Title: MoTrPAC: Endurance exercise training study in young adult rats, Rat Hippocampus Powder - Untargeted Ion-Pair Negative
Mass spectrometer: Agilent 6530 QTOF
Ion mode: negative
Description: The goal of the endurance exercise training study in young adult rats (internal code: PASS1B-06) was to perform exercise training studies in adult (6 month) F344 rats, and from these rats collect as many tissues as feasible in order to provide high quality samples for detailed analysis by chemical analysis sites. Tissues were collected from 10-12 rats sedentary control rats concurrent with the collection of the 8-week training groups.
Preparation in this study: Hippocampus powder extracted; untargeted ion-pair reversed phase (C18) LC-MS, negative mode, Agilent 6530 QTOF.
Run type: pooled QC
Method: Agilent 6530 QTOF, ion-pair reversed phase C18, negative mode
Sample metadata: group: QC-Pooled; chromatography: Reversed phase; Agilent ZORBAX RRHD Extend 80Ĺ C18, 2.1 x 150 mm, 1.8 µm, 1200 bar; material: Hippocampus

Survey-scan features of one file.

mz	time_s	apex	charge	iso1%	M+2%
800.392	955	1.0e3	-	-	-
907.529	956	2.2e3	-	-	-
495.301	956	1.9e3	-	-	-
305.249	956	1.7e3	-	-	-
869.561	956	9.1e2	-	-	-
1075.153	957	2.9e3	1	35	-
905.198	957	2.8e3	1	37	-
1160.131	957	1.8e3	-	-	-
829.265	957	1.2e3	-	-	-
760.593	957	8.9e2	-	-	-
950.538	957	8.5e2	1	86	-
465.322	958	2.9e3	-	-	-
990.175	958	2.8e3	1	41	-
552.352	958	2.6e3	-	-	-
562.314	958	2.4e3	1	33	-
574.332	958	1.4e3	1	46	-
390.311	958	1.0e3	-	-	-
905.526	958	9.2e2	-	-	-
562.358	959	1.6e3	1	47	-
1088.651	959	1.5e3	1	48	-
1173.628	959	1.1e3	-	-	-
568.361	959	1.1e3	-	-	-
647.290	959	9.5e2	-	-	-
543.305	959	9.4e2	-	-	-
1003.673	960	2.4e3	1	63	-
789.442	960	1.3e3	-	-	-
834.335	960	1.1e3	-	-	-
749.358	961	1.9e3	-	-	-
1193.691	962	3.4e3	1	59	-
611.526	962	2.7e3	1	41	-
837.309	962	1.3e3	-	-	-
1051.518	962	1.2e3	1	46	-
1105.742	962	9.1e2	-	-	-
410.159	962	8.9e2	-	-	-
863.574	963	2.8e3	1	51	-
811.678	963	2.3e3	1	59	-
923.864	963	1.9e3	1	55	-
752.333	963	1.7e3	1	52	-
506.326	963	1.6e3	-	-	-
508.340	963	1.5e3	-	-	-
583.467	963	1.5e3	-	-	-
945.575	963	1.3e3	1	58	-
1030.553	963	1.0e3	-	-	-
942.598	963	1.0e3	-	-	-
922.287	963	1.0e3	-	-	-
504.216	964	3.3e3	-	-	-
618.433	964	3.3e3	1	47	-
425.189	964	3.2e3	1	28	-
501.243	964	2.1e3	1	45	-
544.281	964	2.0e3	-	-	-
948.552	964	1.8e3	-	-	-
697.461	964	1.3e3	1	40	-
589.195	964	1.1e3	-	-	-
510.167	964	9.4e2	-	-	-
469.028	964	9.2e2	-	-	-
893.677	964	8.7e2	-	-	-
568.317	964	8.6e2	-	-	-
700.434	965	1.4e3	-	-	-
949.538	965	1.2e3	-	-	-
592.168	965	1.1e3	-	-	-
746.384	965	9.2e2	-	-	-
671.194	965	9.1e2	-	-	-
507.192	966	2.0e3	1	33	-
586.530	966	1.8e3	-	-	-
586.221	966	1.5e3	-	-	-
437.145	966	1.4e3	-	-	-
583.246	966	1.3e3	-	-	-
696.346	966	1.2e3	-	-	-
630.387	966	9.2e2	-	-	-
608.394	967	3.3e3	1	38	-
951.277	967	1.0e3	-	-	-
933.538	967	9.4e2	-	-	-
566.101	968	9.8e2	-	-	-
583.334	968	9.5e2	-	-	-
891.525	969	9.0e2	-	-	-
571.854	970	2.8e3	-	-	-
866.301	970	1.6e3	1	35	-
641.475	970	1.4e3	-	-	-
889.583	970	1.2e3	-	-	-
635.501	971	4.0e3	1	62	-
416.241	971	2.7e3	-	-	-
463.161	971	1.9e3	-	-	-
732.454	971	1.7e3	-	-	-
609.261	971	1.4e3	-	-	-
669.461	971	1.1e3	-	-	-
498.248	971	1.1e3	-	-	-
749.493	971	9.2e2	-	-	-
670.463	972	4.0e3	1	35	-
667.489	972	3.8e3	1	45	-
451.204	972	3.5e3	1	27	-
530.232	972	3.2e3	1	21	-
413.268	972	2.3e3	-	-	-
527.257	972	2.1e3	-	-	-
533.207	972	1.9e3	1	40	-
889.725	972	1.6e3	1	61	-
821.037	972	1.2e3	-	-	-
720.476	972	1.2e3	-	-	-
755.442	972	1.2e3	-	-	-
830.629	972	1.1e3	-	-	-
536.182	972	1.1e3	-	-	-
888.558	972	1.0e3	-	-	-
615.210	972	9.1e2	-	-	-
611.543	973	2.0e3	1	60	-
949.880	973	1.4e3	1	72	-
604.363	973	8.8e2	-	-	-
1038.018	974	1.7e3	-	-	-
904.553	974	1.2e3	1	73	-
612.237	974	1.1e3	-	-	-
932.528	974	9.0e2	-	-	-
886.574	975	1.2e3	-	-	-
491.322	975	9.8e2	-	-	-
804.225	976	2.4e3	1	37	-
953.041	976	1.8e3	-	-	-
719.247	977	2.7e3	1	37	-
634.270	977	2.5e3	1	31	-
889.202	977	1.8e3	-	-	-
1144.137	977	1.2e3	-	-	-
1077.144	977	9.1e2	-	-	-
549.293	978	3.2e3	1	35	-
435.289	978	2.2e3	-	-	-
974.178	978	1.8e3	-	-	-
1059.156	978	1.6e3	1	39	-
578.349	978	1.3e3	-	-	-
316.921	979	1.8e3	-	-	-
546.316	979	1.4e3	-	-	-
868.064	980	1.4e3	-	-	-
898.510	980	1.2e3	-	-	-
882.511	980	1.1e3	-	-	-
396.146	980	9.1e2	-	-	-
444.316	982	1.8e3	1	44	-
569.357	982	1.8e3	-	-	-
492.319	982	1.3e3	-	-	-
339.201	982	1.1e3	-	-	-
963.176	982	8.5e2	-	-	-
130.944	983	9.6e2	-	-	-
490.333	983	9.0e2	-	-	-
934.528	983	8.7e2	-	-	-
990.991	983	8.6e2	-	-	-
933.542	983	1.3e3	-	-	-
889.521	984	2.0e3	-	-	-
604.365	984	1.9e3	1	55	-
1049.012	984	1.8e3	2	91	-
931.530	984	1.4e3	-	-	-
506.244	984	9.0e2	-	-	-
1060.006	984	9.0e2	2	118	-
1122.996	985	1.9e3	-	-	-
443.252	985	1.1e3	-	-	-
736.057	985	1.0e3	-	-	-
852.502	985	9.4e2	-	-	-
828.503	985	8.6e2	-	-	-
486.877	986	2.1e3	-	-	-
913.770	986	9.0e2	-	-	-
401.899	987	2.2e3	-	-	-
467.286	987	1.3e3	-	-	-
859.510	987	9.3e2	-	-	-
913.586	988	1.5e3	1	62	-
307.264	988	1.2e3	-	-	-
890.525	988	1.1e3	-	-	-
269.249	989	9.7e2	-	-	-
861.508	990	1.5e3	1	55	-
886.561	990	1.2e3	-	-	-
651.078	991	9.7e2	-	-	-
1157.989	992	2.3e3	2	83	-
1137.005	992	1.1e3	2	69	-
1115.501	993	3.0e3	2	101	-
1083.022	993	3.0e3	2	129	-
1117.005	993	1.5e3	2	72	-
1094.014	993	1.4e3	2	112	-
937.574	993	1.1e3	1	60	-
1105.021	993	9.3e2	-	-	-
1095.014	994	1.5e3	-	-	-
880.514	994	1.5e3	-	-	-
410.161	994	1.1e3	-	-	-
1075.015	994	1.0e3	-	-	-
878.558	994	9.0e2	-	-	-
1074.514	995	1.7e3	-	-	-
1168.700	995	8.7e2	-	-	-
826.490	996	1.1e3	1	63	-
1136.501	996	1.0e3	-	-	-
459.329	996	9.7e2	-	-	-
824.474	996	8.7e2	-	-	-
830.522	997	1.0e3	-	-	-
748.485	997	1.0e3	-	-	-
716.462	997	9.0e2	-	-	-
847.561	997	8.6e2	-	-	-
852.502	998	1.2e3	-	-	-
572.312	998	1.2e3	1	49	-
935.524	999	1.3e3	-	-	-
851.538	999	1.3e3	-	-	-
1161.473	999	8.7e2	1	57	-
781.080	999	8.7e2	-	-	-
836.512	1000	9.3e2	-	-	-
891.537	1001	1.6e3	-	-	-
782.553	1001	9.0e2	-	-	-
992.518	1001	9.0e2	-	-	-
887.568	1002	1.2e3	-	-	-
820.605	1002	1.1e3	-	-	-
417.322	1003	2.6e3	1	38	-
907.537	1003	2.3e3	1	47	-
835.513	1005	1.3e3	-	-	-
1076.499	1005	1.3e3	-	-	-
1046.507	1005	1.2e3	-	-	-
495.300	1005	1.1e3	-	-	-
848.575	1005	8.7e2	-	-	-
844.572	1006	1.3e3	-	-	-
825.603	1006	1.1e3	-	-	-
889.556	1006	9.1e2	-	-	-
904.565	1007	1.2e3	-	-	-
1048.470	1007	1.1e3	-	-	-
892.541	1007	9.2e2	-	-	-
590.393	1007	9.2e2	-	-	-
496.305	1007	8.9e2	-	-	-
880.525	1008	1.5e3	1	73	59
458.333	1009	1.2e3	-	-	-
1013.511	1009	9.2e2	-	-	-
545.282	1009	8.9e2	-	-	-
901.593	1009	8.8e2	-	-	-
850.539	1010	2.6e3	-	-	-
888.568	1010	1.3e3	-	-	-
842.584	1011	1.3e3	-	-	-
963.492	1011	1.2e3	-	-	-
765.497	1011	9.5e2	-	-	-
1074.514	1011	8.8e2	-	-	-
812.508	1011	8.6e2	-	-	-
828.514	1012	1.1e3	-	-	-
1062.018	1013	1.8e3	-	-	-
736.522	1013	1.1e3	-	-	-
1098.496	1013	8.7e2	-	-	-
847.563	1014	1.4e3	-	-	-
814.520	1014	1.2e3	-	-	-
1132.494	1014	1.1e3	-	-	-
613.381	1014	1.1e3	-	-	-
491.324	1014	1.0e3	-	-	-
729.596	1015	2.3e3	-	-	-
484.278	1015	1.1e3	-	-	-
917.543	1015	9.3e2	-	-	-
1018.012	1016	3.1e3	2	106	-
903.471	1016	1.6e3	2	113	-
957.551	1016	1.4e3	-	-	-
845.558	1016	1.2e3	-	-	-
915.532	1016	1.2e3	-	-	-
1060.501	1017	1.5e3	2	75	-
867.577	1017	1.5e3	-	-	-
835.501	1017	1.0e3	-	-	-
763.586	1018	2.1e3	-	-	-
554.006	1018	9.5e2	-	-	-
1077.507	1018	9.1e2	-	-	-
701.592	1018	8.7e2	-	-	-
359.296	1019	1.8e3	-	-	-
538.198	1019	1.1e3	-	-	-
561.358	1019	8.6e2	-	-	-
428.251	1020	2.7e3	-	-	-
652.503	1020	1.9e3	1	67	-
753.525	1020	1.8e3	1	51	-
986.833	1020	1.2e3	-	-	-
620.199	1020	1.1e3	-	-	-
1133.446	1020	9.5e2	1	58	-
1011.857	1021	3.1e3	1	93	54
756.499	1021	2.0e3	1	52	-
614.251	1021	1.8e3	1	50	-
611.278	1021	1.7e3	-	-	-
431.225	1021	1.7e3	-	-	-
465.176	1021	1.5e3	-	-	-
873.777	1021	1.4e3	1	67	-
1015.819	1021	1.3e3	1	65	-
731.531	1021	1.2e3	-	-	-
759.476	1021	9.6e2	1	71	-
529.274	1022	3.7e3	1	38	-
895.772	1022	3.1e3	1	50	26
535.223	1022	2.6e3	1	28	-
617.226	1022	1.7e3	-	-	-
507.279	1022	1.6e3	-	-	-
494.329	1022	1.2e3	-	-	-
931.532	1022	1.2e3	-	-	-
977.777	1022	1.1e3	1	57	-
1014.808	1022	9.9e2	-	-	-
513.227	1022	9.9e2	-	-	-
696.257	1022	9.3e2	-	-	-
1064.827	1022	8.5e2	-	-	-
532.248	1023	3.8e3	1	33	-
1029.873	1023	3.7e3	1	69	41
649.527	1023	3.5e3	1	48	29
613.560	1023	3.3e3	1	49	-
425.277	1023	2.8e3	1	36	31
510.254	1023	2.4e3	-	-	-
886.576	1023	1.9e3	-	-	-
734.506	1023	1.8e3	1	59	-
957.640	1023	1.5e3	-	-	-
937.978	1023	1.5e3	-	-	-
817.580	1023	1.4e3	-	-	-
835.528	1023	1.3e3	-	-	-
639.398	1023	9.4e2	-	-	-
496.309	1023	9.0e2	-	-	-
985.832	1024	1.9e3	-	-	-
699.228	1024	1.3e3	-	-	-
836.516	1024	9.1e2	-	-	-
429.253	1024	8.8e2	-	-	-
958.966	1025	2.0e3	1	43	-
947.970	1025	2.0e3	1	57	-
255.233	1025	1.1e3	-	-	-
1014.856	1025	1.0e3	-	-	-
838.556	1025	9.6e2	-	-	-
901.594	1025	9.0e2	-	-	-
958.480	1025	8.8e2	-	-	-
937.480	1027	1.7e3	1	77	-
615.534	1027	1.6e3	1	56	-
957.473	1027	1.4e3	2	94	-
803.630	1027	1.1e3	-	-	-
794.582	1028	2.0e3	-	-	-
948.475	1028	1.6e3	2	70	-
781.565	1028	1.6e3	-	-	-
572.313	1028	1.6e3	-	-	-
978.915	1028	1.3e3	-	-	-
817.562	1028	1.1e3	-	-	-
826.492	1028	8.9e2	-	-	-
564.345	1029	1.6e3	-	-	-
391.285	1029	1.5e3	-	-	-
959.464	1029	1.5e3	-	-	-
929.540	1029	1.1e3	-	-	-
565.346	1029	9.8e2	-	-	-
1086.040	1030	2.7e3	-	-	-
1180.000	1030	1.6e3	2	146	-
394.258	1030	1.5e3	-	-	-
1158.012	1030	1.1e3	2	120	-
863.615	1030	1.1e3	-	-	-
1105.039	1031	2.7e3	2	129	-
701.599	1031	1.7e3	-	-	-
977.912	1031	1.6e3	-	-	-
784.552	1031	9.2e2	-	-	-
738.511	1031	8.6e2	-	-	-
733.548	1032	8.7e2	-	-	-
820.594	1033	1.7e3	-	-	-
1115.020	1033	1.3e3	2	121	-
832.547	1033	1.0e3	-	-	-
396.147	1033	9.5e2	-	-	-
940.002	1033	9.3e2	-	-	-
446.332	1034	2.3e3	1	42	-
1119.016	1034	9.5e2	-	-	-
835.650	1034	9.5e2	-	-	-
409.312	1035	3.3e3	1	36	-
743.634	1035	1.2e3	-	-	-
910.646	1035	1.1e3	-	-	-
606.381	1035	9.1e2	-	-	-
946.564	1035	8.5e2	-	-	-
734.616	1036	1.3e3	-	-	-
781.520	1036	9.2e2	-	-	-
904.570	1036	9.0e2	-	-	-
836.506	1036	8.9e2	-	-	-
472.347	1037	2.3e3	1	35	-
863.599	1037	1.2e3	-	-	-
748.611	1037	1.1e3	-	-	-
957.547	1037	1.0e3	-	-	-
813.600	1038	1.0e3	-	-	-
826.584	1038	8.9e2	-	-	-
901.590	1039	1.2e3	-	-	-
1087.026	1039	9.4e2	1	96	-
798.531	1039	9.2e2	1	69	-
839.565	1039	8.6e2	-	-	-
559.954	1039	8.5e2	-	-	-
1077.038	1040	1.5e3	-	-	-
749.617	1040	1.2e3	-	-	-
1097.538	1040	1.1e3	-	-	-
836.537	1040	1.0e3	-	-	-
862.573	1041	1.1e3	-	-	-
852.541	1041	9.9e2	-	-	-
780.515	1042	1.4e3	-	-	-
834.587	1042	1.3e3	-	-	-
1087.527	1042	1.3e3	2	71	-
598.516	1042	1.2e3	-	-	-
842.581	1043	1.5e3	-	-	-
932.576	1043	8.7e2	-	-	-
882.515	1044	9.4e2	-	-	-
778.580	1045	1.1e3	-	-	-
815.524	1045	8.7e2	-	-	-
513.991	1046	8.8e2	-	-	-
130.944	1047	9.2e2	-	-	-
877.663	1047	8.6e2	-	-	-
